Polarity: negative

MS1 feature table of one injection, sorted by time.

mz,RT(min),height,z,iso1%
189.841,13.64,6.1e0,-,-
102.930,13.66,3.5e1,-,-
531.704,13.66,1.3e1,-,-
123.964,13.67,1.2e1,-,-
562.693,13.67,1.1e1,-,-
299.241,13.67,1.0e1,-,-
190.850,13.67,5.4e0,-,-
101.964,13.69,2.0e1,-,-
146.920,13.69,1.4e1,-,-
146.887,13.71,1.6e1,-,-
254.842,13.71,1.1e1,-,-
669.234,13.72,2.4e1,-,-
206.871,13.72,9.0e0,-,-
174.889,13.74,1.5e1,-,-
533.680,13.74,7.1e0,-,-
142.878,13.76,1.6e1,-,-
148.895,13.76,1.0e1,-,-
556.260,13.76,9.1e0,-,-
237.863,13.76,6.1e0,-,-
482.727,13.76,5.1e0,-,-
161.886,13.77,3.4e1,-,-
555.269,13.77,2.6e1,-,-
342.843,13.77,2.5e1,-,-
118.924,13.79,1.8e1,-,-
242.892,13.81,1.4e1,-,-
117.926,13.83,2.8e1,-,-
114.932,13.83,1.1e1,-,-
104.919,13.83,7.5e0,-,-
340.849,13.84,2.5e1,-,-
158.929,13.84,1.2e1,-,-
163.884,13.84,9.1e0,-,-
340.843,13.86,2.3e1,-,-
144.885,13.86,2.1e1,-,-
144.919,13.88,1.1e1,-,-
140.893,13.89,1.4e1,-,-
146.893,13.91,2.4e1,-,-
142.892,13.91,1.5e1,-,-
112.979,13.91,1.3e1,-,-
101.932,13.91,1.1e1,-,-
134.886,13.93,1.6e1,-,-
167.962,13.93,1.0e1,-,-
171.886,13.93,7.1e0,-,-
709.458,13.94,1.5e1,-,-
242.851,13.96,2.1e1,-,-
244.844,13.96,1.7e1,-,-
240.863,13.98,2.3e1,-,-
169.870,13.98,8.7e0,-,-
189.845,13.98,8.1e0,-,-
101.961,14.00,2.0e1,-,-
669.226,14.01,3.4e1,-,-
180.862,14.01,1.2e1,-,-
296.776,14.01,1.0e1,-,-
670.228,14.03,2.9e1,-,-
713.147,14.03,1.7e1,-,-
325.174,14.03,1.2e1,-,-
190.882,14.03,9.8e0,-,-
112.981,14.05,1.7e1,-,-
101.924,14.05,8.6e0,-,-
259.817,14.05,8.1e0,-,-
144.920,14.06,1.4e1,-,-
113.923,14.06,1.0e1,-,-
539.172,14.06,1.0e1,-,-
204.875,14.06,9.1e0,-,-
242.894,14.08,1.6e1,-,-
163.887,14.08,8.1e0,-,-
239.861,14.08,8.1e0,-,-
174.858,14.10,3.5e1,-,-
142.885,14.10,1.8e1,-,-
167.969,14.10,1.5e1,-,-
136.889,14.10,1.3e1,-,-
192.922,14.10,1.0e1,-,-
320.738,14.13,1.2e1,-,-
244.850,14.15,2.1e1,-,-
143.891,14.15,1.3e1,-,-
340.848,14.17,2.1e1,-,-
180.932,14.17,1.9e1,-,-
137.000,14.17,1.1e1,-,-
593.140,14.20,1.8e1,-,-
264.893,14.20,1.1e1,-,-
794.442,14.20,5.1e0,-,-
325.173,14.22,8.3e0,-,-
293.168,14.22,7.1e0,-,-
102.961,14.23,1.5e1,-,-
158.932,14.23,1.3e1,-,-
199.841,14.23,1.2e1,-,-
190.878,14.25,1.0e1,-,-
278.861,14.25,5.1e0,-,-
320.748,14.27,1.0e1,-,-
146.893,14.30,2.3e1,-,-
262.808,14.30,1.6e1,-,-
140.893,14.30,1.5e1,-,-
136.885,14.30,1.3e1,-,-
264.806,14.34,1.0e1,-,-
148.894,14.35,1.3e1,-,-
485.263,14.37,2.4e1,-,-
178.937,14.37,1.6e1,-,-
142.882,14.37,1.4e1,-,-
127.921,14.37,1.3e1,-,-
202.886,14.39,3.2e1,-,-
113.921,14.39,1.6e1,-,-
